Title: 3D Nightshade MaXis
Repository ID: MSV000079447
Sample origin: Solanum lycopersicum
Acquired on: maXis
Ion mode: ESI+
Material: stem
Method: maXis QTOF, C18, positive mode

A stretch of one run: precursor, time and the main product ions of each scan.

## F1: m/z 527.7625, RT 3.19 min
strong (>30%): 527.7607
medium (5-30%): 127.0388 133.0502 145.0496 161.1334 255.2075 414.3361 416.3526 456.1879 456.7041 457.2034 457.7059 519.2579 519.7671 520.2635 520.7715

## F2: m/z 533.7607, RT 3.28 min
strong (>30%): 163.0613 428.3500 456.1971 479.1340 524.7662 525.7639 527.7603 533.7609
medium (5-30%): 527.2506

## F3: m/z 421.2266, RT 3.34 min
strong (>30%): 124.0397 268.0795 340.1998 412.3193 413.3221
medium (5-30%): 97.0304 106.0301 109.0292 127.0392 250.0709 340.7015 341.2054 341.7086 414.3315 415.3390
weak (<5%): 162.1266 269.0829 394.3105

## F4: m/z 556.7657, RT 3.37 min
strong (>30%): 456.1955 526.7537 527.2559
medium (5-30%): 145.0483 149.0964 157.1003 163.1111 253.1939 271.2043 456.6960 457.2021 479.1374 512.2397 517.7534 518.2453 518.7470 527.7565 556.7631

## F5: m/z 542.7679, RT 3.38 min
strong (>30%): 542.7673
medium (5-30%): 115.0387 127.0398 145.0491 149.0990 163.0580 253.1943 271.2019 412.3181 414.3348 415.3384 461.7434 471.2065 472.3395 533.7645 534.2631 534.7571
weak (<5%): 383.2929

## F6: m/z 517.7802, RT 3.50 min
strong (>30%): 416.3522
medium (5-30%): 115.0407 145.0501 163.0602 255.2099 417.3550
weak (<5%): 97.0308 127.0399 133.0502 161.1331 241.0704 273.2209 295.1013 418.3558

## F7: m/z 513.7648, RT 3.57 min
strong (>30%): 416.3505 513.7657
medium (5-30%): 97.0299 115.0419 127.0383 133.0513 145.0495 161.1320 163.0599 255.2099 414.3364 442.1962 442.6987 505.7569
weak (<5%): 114.0941 273.2212 417.3516 504.7644

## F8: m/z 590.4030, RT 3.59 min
strong (>30%): 590.4027
medium (5-30%): 253.1957 572.3922
weak (<5%): 140.1431 177.0513 573.3922 574.3932 578.4048

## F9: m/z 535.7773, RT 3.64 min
strong (>30%): 535.7771
medium (5-30%): 140.1413 161.1325 430.3626 431.3641 457.2108 469.7512 526.7695 527.2752
weak (<5%): 137.0634

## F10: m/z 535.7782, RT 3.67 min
strong (>30%): 535.7772
medium (5-30%): 161.1320 457.2009 526.7706 527.2731
weak (<5%): 140.1450 145.0492 163.0607 430.3664 431.3671 454.7583 457.7057

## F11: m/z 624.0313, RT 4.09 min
strong (>30%): 622.0294
medium (5-30%): 540.0074 558.0157
weak (<5%): 289.9426 331.9509 351.9600 393.9661 413.9728 415.9749 455.9879 475.9908 477.9896 541.0040 624.0345

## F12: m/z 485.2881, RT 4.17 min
strong (>30%): 319.2366 337.2460 338.2548 412.2850 413.2862 470.2805
medium (5-30%): 199.1467

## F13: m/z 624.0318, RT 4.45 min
strong (>30%): 622.0286
medium (5-30%): 393.9708 477.9886 540.0049 558.0143
weak (<5%): 289.9420 331.9523 351.9593 413.9773 415.9702 455.9852 475.9915 541.0065 624.0363

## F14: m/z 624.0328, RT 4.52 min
strong (>30%): 622.0290
medium (5-30%): 477.9897 540.0060
weak (<5%): 291.9377 393.9684 413.9775 415.9705 455.9883 475.9922 558.0175 624.0320

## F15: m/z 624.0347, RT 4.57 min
strong (>30%): 622.0285
medium (5-30%): 477.9875 540.0064 558.0150
weak (<5%): 331.9516 351.9575 393.9690 413.9754 415.9695 455.9842 475.9897 624.0349

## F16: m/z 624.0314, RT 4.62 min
strong (>30%): 622.0289
medium (5-30%): 477.9897 540.0059 558.0164
weak (<5%): 289.9415 333.9499 393.9688 415.9705 455.9855 475.9914 541.0108 624.0310

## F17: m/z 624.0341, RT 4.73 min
strong (>30%): 622.0286
medium (5-30%): 393.9681 477.9865 540.0048
weak (<5%): 413.9770 415.9697 455.9838 475.9929 541.0090 558.0164

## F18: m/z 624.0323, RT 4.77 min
strong (>30%): 622.0291
medium (5-30%): 477.9881 540.0062 558.0187
weak (<5%): 291.9362 331.9539 351.9560 373.9607 393.9685 413.9751 415.9714 455.9863 457.9805 475.9926 541.0052 624.0351

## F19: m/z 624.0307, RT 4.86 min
strong (>30%): 622.0293
medium (5-30%): 393.9677 475.9934 477.9875 540.0068
weak (<5%): 289.9425 331.9499 351.9580 413.9745 415.9725 455.9859 457.9817 541.0039 558.0150 624.0319

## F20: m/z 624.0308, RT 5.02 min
strong (>30%): 622.0287
medium (5-30%): 477.9870 540.0043 558.0145
weak (<5%): 331.9535 393.9669 413.9762 455.9847 475.9924 541.0105 624.0323

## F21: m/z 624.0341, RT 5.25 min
strong (>30%): 622.0291
medium (5-30%): 477.9895 540.0046 558.0144
weak (<5%): 245.9321 331.9544 351.9595 393.9699 413.9764 415.9682 455.9872 475.9905 541.0078 624.0352

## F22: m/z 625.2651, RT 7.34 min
strong (>30%): 622.0284 623.0299
medium (5-30%): 287.9428 393.9706 413.9746 455.9863 475.9926 477.9890 540.0042 558.0137 625.2646
weak (<5%): 229.1414 290.9229 415.9713 538.2533 541.0052 559.0136

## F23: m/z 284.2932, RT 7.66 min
strong (>30%): 282.2198 284.2928
medium (5-30%): 116.1076 134.0972
weak (<5%): 130.1203

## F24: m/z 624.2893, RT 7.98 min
strong (>30%): 622.0283
medium (5-30%): 455.9829 477.9901 540.0051 545.2535 624.2902
weak (<5%): 289.9452 311.9475 331.9528 393.9700 395.9629 413.9763 475.9906 541.0029 546.2575 558.0150 605.2756 606.2781

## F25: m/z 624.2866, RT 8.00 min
strong (>30%): 622.0288
medium (5-30%): 393.9702 415.9695 455.9860 477.9888 540.0034 545.2532 546.2570 573.2485 574.2460 605.2745 606.2766 624.2894
weak (<5%): 289.9422 413.9725 535.2655 541.0091 558.0153

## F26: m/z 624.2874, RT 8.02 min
strong (>30%): 622.0292
medium (5-30%): 477.9883 540.0034 545.2535 546.2545 558.0163 573.2469 605.2772 606.2810 624.2888
weak (<5%): 331.9525 393.9658 415.9671 455.9885 535.2714 547.2631 574.2534 607.2797

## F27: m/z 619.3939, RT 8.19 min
strong (>30%): 393.9695 477.9872 507.4044 540.0043
medium (5-30%): 149.1355 269.9310 289.9404 329.9579 331.9505 351.9610 391.9768 413.9767 415.9669 455.9872 475.9947 478.9798 505.3533 558.0146

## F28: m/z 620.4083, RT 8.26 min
strong (>30%): 475.9922 477.9889 540.0062 558.0145
medium (5-30%): 290.9227 311.9510 329.9578 331.9507 349.9633 351.9580 393.9696 413.9761 415.9720 455.9891 505.3381 507.4036 541.0081 620.4092
